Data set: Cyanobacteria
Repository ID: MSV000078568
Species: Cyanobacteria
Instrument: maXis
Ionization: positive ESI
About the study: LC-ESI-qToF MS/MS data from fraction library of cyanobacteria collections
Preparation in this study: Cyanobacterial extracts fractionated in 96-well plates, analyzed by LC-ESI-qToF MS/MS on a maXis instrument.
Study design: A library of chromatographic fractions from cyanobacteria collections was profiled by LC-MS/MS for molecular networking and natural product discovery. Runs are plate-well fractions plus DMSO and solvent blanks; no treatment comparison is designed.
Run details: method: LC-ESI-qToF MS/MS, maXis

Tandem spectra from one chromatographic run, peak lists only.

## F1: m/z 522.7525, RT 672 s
{"ms2": [[455.310, 100], [520.579, 69], [226.949, 62], [320.865, 42], [270.312, 38], [388.841, 33], [521.251, 31], [184.885, 29], [456.313, 27], [485.305, 26], [519.574, 26], [503.305, 26], [456.833, 25], [142.883, 23], [362.951, 23], [172.064, 23], [485.794, 23], [95.064, 23], [518.309, 21], [385.140, 20], [479.916, 20], [486.289, 20]]}

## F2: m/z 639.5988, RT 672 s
{"ms2": [[569.317, 100], [570.326, 64], [226.951, 52], [431.925, 41], [282.280, 35], [265.964, 33], [552.843, 33], [553.304, 33], [310.315, 31], [175.036, 30], [636.887, 30], [504.935, 30], [229.146, 29], [300.972, 29], [401.941, 29], [283.260, 28], [571.352, 28], [600.355, 28], [227.949, 28], [417.750, 28], [311.291, 27], [604.374, 27]]}

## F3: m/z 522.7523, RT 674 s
{"ms2": [[455.310, 100], [520.575, 39], [379.242, 33], [320.861, 33], [252.878, 29], [520.376, 29], [270.319, 26], [438.517, 26], [485.357, 26], [282.316, 24], [323.965, 23], [242.926, 23], [441.293, 22], [520.639, 22], [243.286, 21], [321.862, 21], [458.363, 21], [460.488, 21], [390.786, 20], [191.185, 20], [261.101, 19], [317.923, 19]]}

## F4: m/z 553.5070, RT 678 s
{"ms2": [[497.278, 100], [498.283, 30], [551.356, 27], [508.544, 9], [441.216, 8], [226.947, 5], [499.279, 5], [550.631, 5], [515.288, 4], [551.636, 4], [551.831, 3], [122.095, 3], [509.543, 3], [551.424, 2], [443.231, 2], [520.854, 2], [538.302, 2], [497.426, 2], [470.880, 2], [550.715, 2], [497.378, 2], [485.790, 2]]}

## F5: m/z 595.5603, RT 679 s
{"ms2": [[497.279, 100], [498.285, 34], [441.217, 28], [226.950, 23], [499.283, 23], [526.296, 22], [524.849, 20], [554.343, 19], [553.344, 18], [388.846, 17], [593.368, 15], [252.876, 15], [525.279, 14], [271.085, 12], [465.546, 12], [525.414, 12], [456.333, 11], [516.309, 11], [107.967, 11], [362.932, 11], [184.888, 11], [283.891, 10]]}

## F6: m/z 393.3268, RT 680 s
{"ms2": [[226.956, 100], [322.246, 48], [391.193, 48], [265.947, 44], [260.087, 43], [270.833, 42], [120.988, 40], [158.963, 40], [386.468, 40], [329.165, 39], [216.929, 38], [272.288, 36]]}

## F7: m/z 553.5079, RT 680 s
{"ms2": [[551.356, 100], [508.544, 80], [497.279, 29], [265.960, 23], [441.220, 21], [550.623, 19], [509.547, 18], [215.084, 16], [498.269, 15], [242.847, 13], [482.263, 13], [136.111, 13], [257.268, 12], [221.110, 12], [408.232, 12], [550.427, 12], [431.149, 12], [466.550, 12], [137.111, 11], [479.269, 11], [521.325, 11], [284.290, 11]]}

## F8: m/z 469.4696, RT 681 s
{"ms2": [[130.015, 100], [266.025, 87], [172.156, 54], [467.329, 53], [329.251, 39], [267.036, 37], [303.188, 37], [454.351, 37], [324.401, 34], [466.451, 34], [427.374, 32], [368.047, 31], [467.698, 31], [198.052, 29], [403.242, 29], [227.002, 29], [383.242, 29], [467.108, 29], [350.283, 28], [353.905, 28], [381.242, 28], [259.174, 27]]}

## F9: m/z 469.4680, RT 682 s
{"ms2": [[266.091, 100], [466.750, 76], [467.767, 46], [467.490, 43], [227.061, 34], [201.043, 21], [267.092, 21], [427.485, 20], [464.050, 20], [252.990, 19], [160.039, 19], [466.519, 19], [403.378, 19], [428.507, 19], [466.458, 19], [337.348, 18], [57.970, 18], [157.197, 18], [399.459, 18], [158.089, 17], [377.383, 17], [425.427, 17]]}

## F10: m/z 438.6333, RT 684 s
{"ms2": [[397.341, 100], [436.306, 100], [408.370, 89], [369.187, 80], [414.023, 80], [397.284, 78], [369.041, 75], [302.240, 73], [237.036, 70], [435.349, 70], [158.999, 69], [428.089, 69], [435.947, 69], [413.315, 67], [149.060, 66], [284.356, 66], [359.339, 66], [173.017, 62], [379.299, 62], [393.304, 62], [436.874, 62], [301.279, 61]]}

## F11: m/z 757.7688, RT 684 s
{"ms2": [[755.636, 100], [227.004, 65], [622.965, 57], [431.018, 53], [354.119, 47], [158.999, 46], [266.027, 43], [682.507, 43], [363.034, 41], [278.981, 40], [363.064, 39], [421.123, 39], [686.943, 39], [247.201, 38], [609.014, 38], [248.231, 38], [255.186, 37], [558.499, 37], [705.598, 37], [269.047, 36], [518.279, 36], [591.144, 35]]}

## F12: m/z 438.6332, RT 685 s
{"ms2": [[372.160, 100], [436.464, 84], [300.984, 83], [265.960, 72], [247.230, 70], [166.086, 65], [435.732, 63], [170.094, 60], [165.008, 59], [299.064, 59], [436.393, 59], [273.058, 58], [436.210, 58], [302.165, 55], [371.233, 54], [406.218, 54], [406.347, 54], [304.973, 53], [242.287, 52], [319.706, 52], [250.151, 51], [370.221, 51]]}

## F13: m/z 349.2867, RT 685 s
{"ms2": [[347.125, 100], [347.159, 70], [302.792, 46], [280.133, 43], [347.222, 39], [155.139, 36], [318.178, 36], [347.255, 36]]}

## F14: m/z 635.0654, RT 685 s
{"ms2": [[226.952, 100], [362.925, 96], [158.963, 54], [430.916, 51], [498.897, 38], [633.459, 30], [633.416, 28], [401.937, 22], [569.312, 18], [224.059, 16], [156.072, 16], [294.943, 15], [283.272, 15], [618.481, 15], [311.286, 14], [352.850, 13], [433.074, 13], [299.098, 13], [148.103, 12], [254.107, 12], [256.960, 12], [498.812, 12]]}

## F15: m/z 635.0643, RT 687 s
{"ms2": [[226.950, 100], [430.911, 52], [362.925, 48], [158.965, 21], [569.315, 20], [498.895, 19], [633.419, 14], [633.459, 12], [499.895, 9], [431.914, 9], [294.940, 9], [368.320, 8], [122.105, 7], [333.943, 7], [175.071, 7], [184.898, 7], [543.861, 7], [347.165, 6], [403.959, 6], [271.239, 6], [361.411, 6], [361.997, 6]]}

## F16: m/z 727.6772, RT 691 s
{"ms2": [[226.950, 100], [686.439, 86], [685.431, 81], [318.895, 61], [158.966, 55], [288.148, 47], [725.661, 47], [725.429, 42], [592.811, 41], [698.511, 41], [359.130, 40], [420.872, 39], [479.229, 38], [488.872, 38], [725.710, 38], [320.129, 37], [409.187, 36], [424.247, 36], [456.835, 36], [630.968, 34], [723.460, 34], [725.373, 34]]}

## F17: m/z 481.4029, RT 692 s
{"ms2": [[441.297, 100], [479.247, 38], [149.023, 34], [286.877, 26], [243.940, 25], [289.200, 24], [103.974, 22], [174.940, 21], [211.109, 21], [360.119, 21], [444.293, 21], [270.314, 20], [478.782, 19], [256.300, 19], [295.723, 19], [229.274, 19], [153.082, 18], [258.285, 18], [459.310, 18], [122.087, 18], [445.426, 18], [276.168, 17]]}

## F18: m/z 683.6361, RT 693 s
{"ms2": [[282.282, 100], [663.463, 95], [681.417, 83], [283.284, 80], [226.945, 78], [614.344, 76], [666.633, 72], [667.640, 68], [259.127, 59], [349.994, 57], [411.243, 50], [184.118, 49], [265.180, 49], [243.942, 46], [331.192, 46], [430.919, 46], [681.370, 45], [203.904, 44], [668.627, 44], [384.401, 43], [613.343, 43], [345.020, 41]]}

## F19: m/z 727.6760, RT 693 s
{"ms2": [[685.428, 100], [686.436, 74], [226.954, 54], [725.763, 32], [714.074, 31], [133.084, 30], [686.715, 30], [129.987, 29], [388.849, 27], [658.492, 27], [223.071, 26], [507.319, 26], [723.510, 26], [156.140, 26], [199.072, 26], [265.961, 26], [669.483, 26], [158.967, 25], [206.100, 25], [252.875, 25], [362.942, 25], [292.267, 24]]}

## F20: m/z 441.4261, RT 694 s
{"ms2": [[438.501, 100], [439.505, 61], [437.237, 27], [438.238, 18], [439.241, 15], [405.225, 8], [327.930, 8], [285.292, 7], [297.147, 7], [315.112, 7], [304.970, 7], [403.276, 7], [280.969, 7], [407.222, 7], [275.177, 6], [206.077, 6], [363.244, 6], [242.935, 6], [372.166, 6], [243.941, 6], [290.209, 6], [438.382, 6]]}

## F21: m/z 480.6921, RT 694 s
{"ms2": [[441.294, 100], [478.376, 63], [446.278, 53], [337.134, 47], [254.294, 45], [412.236, 44], [442.300, 44], [275.160, 43], [478.794, 43], [226.948, 42], [256.299, 41], [345.138, 41], [478.311, 41], [415.190, 40], [289.765, 39], [397.238, 38], [210.118, 37], [256.265, 37], [398.131, 36], [443.320, 36], [434.338, 35], [477.276, 29]]}

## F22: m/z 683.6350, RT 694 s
{"ms2": [[282.280, 100], [158.966, 87], [300.299, 84], [264.264, 83], [681.431, 83], [680.426, 73], [197.984, 58], [506.847, 52], [667.634, 51], [666.681, 50], [149.134, 48], [430.905, 47], [226.951, 46], [613.326, 46], [597.310, 45], [620.408, 44], [641.195, 44], [649.619, 44], [265.244, 44], [267.202, 44], [634.863, 41], [494.555, 40]]}

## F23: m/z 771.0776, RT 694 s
{"ms2": [[706.633, 100], [226.950, 96], [498.897, 54], [707.633, 47], [362.931, 41], [430.908, 33], [566.892, 32], [158.966, 24], [769.481, 20], [401.935, 20], [769.394, 20], [634.877, 16], [267.186, 15], [373.947, 15], [227.953, 15], [441.299, 14], [701.394, 14], [431.941, 14], [508.572, 13], [294.936, 12], [569.350, 12], [759.656, 12]]}

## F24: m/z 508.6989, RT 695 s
{"ms2": [[441.301, 100], [256.264, 95], [506.566, 73], [469.321, 58], [312.324, 57], [439.233, 53], [442.294, 52], [438.233, 47], [304.966, 46], [257.262, 42], [113.130, 41], [242.287, 40], [311.709, 40], [265.964, 37], [195.116, 36], [352.797, 36], [108.083, 34], [210.115, 34], [296.324, 34], [493.569, 34], [459.202, 33], [257.323, 33]]}

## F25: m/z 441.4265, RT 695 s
{"ms2": [[438.498, 100], [439.507, 33], [439.233, 22], [341.204, 11], [372.164, 11], [438.235, 10], [311.709, 9], [132.989, 8], [321.190, 8], [381.215, 8], [173.076, 8], [437.224, 7], [420.297, 7], [398.388, 7], [150.059, 7], [261.901, 7], [317.089, 7], [199.091, 7], [287.149, 7], [229.066, 6], [285.293, 6], [371.166, 6]]}

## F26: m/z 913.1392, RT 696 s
{"ms2": [[494.565, 100], [226.948, 37], [495.569, 33], [227.957, 22], [158.962, 16], [430.915, 12], [707.647, 11], [387.777, 11], [496.552, 11], [706.627, 10], [841.580, 10], [336.922, 10], [461.995, 10], [622.893, 9], [714.816, 9], [464.341, 9], [708.950, 9], [265.965, 9], [583.248, 8], [200.945, 8], [132.987, 8], [297.089, 8]]}

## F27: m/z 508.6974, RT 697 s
{"ms2": [[284.292, 100], [256.262, 78], [270.315, 75], [257.269, 65], [505.319, 57], [188.071, 50], [441.294, 49], [100.073, 46], [149.037, 43], [393.739, 43], [158.966, 39], [301.892, 39], [495.382, 39], [354.376, 35], [373.204, 35], [437.237, 35], [312.324, 34], [482.842, 34], [421.207, 34], [504.408, 34], [506.548, 34], [285.288, 33]]}

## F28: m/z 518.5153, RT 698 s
{"ms2": [[329.241, 100], [515.287, 35], [265.948, 26], [447.898, 24], [450.310, 24], [476.407, 24], [107.965, 23], [473.220, 23], [516.284, 23], [382.214, 22], [449.082, 22], [503.310, 22], [181.948, 22], [516.546, 21], [449.158, 21], [125.133, 20], [462.962, 20], [485.276, 20], [185.887, 19], [251.065, 19], [475.118, 19], [477.333, 19]]}

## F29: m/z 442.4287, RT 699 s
{"ms2": [[439.502, 100], [399.252, 33], [439.307, 31], [168.009, 24], [319.133, 22], [123.112, 21], [395.004, 20], [323.101, 20], [129.985, 18], [270.971, 18], [304.973, 18], [136.112, 17], [111.986, 17], [440.777, 17], [251.124, 16], [373.074, 16], [400.243, 16], [303.138, 16], [371.224, 16], [409.270, 15], [440.505, 15]]}

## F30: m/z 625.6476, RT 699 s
{"ms2": [[623.377, 100], [122.095, 62], [226.948, 53], [622.483, 30], [310.277, 29], [501.241, 25], [373.197, 23], [562.260, 23], [307.170, 22], [310.306, 21], [520.577, 21], [622.645, 21], [243.233, 21], [623.261, 21], [610.423, 20], [569.311, 20], [158.961, 20], [359.236, 20], [201.027, 19], [352.894, 19], [362.917, 19], [558.497, 19]]}
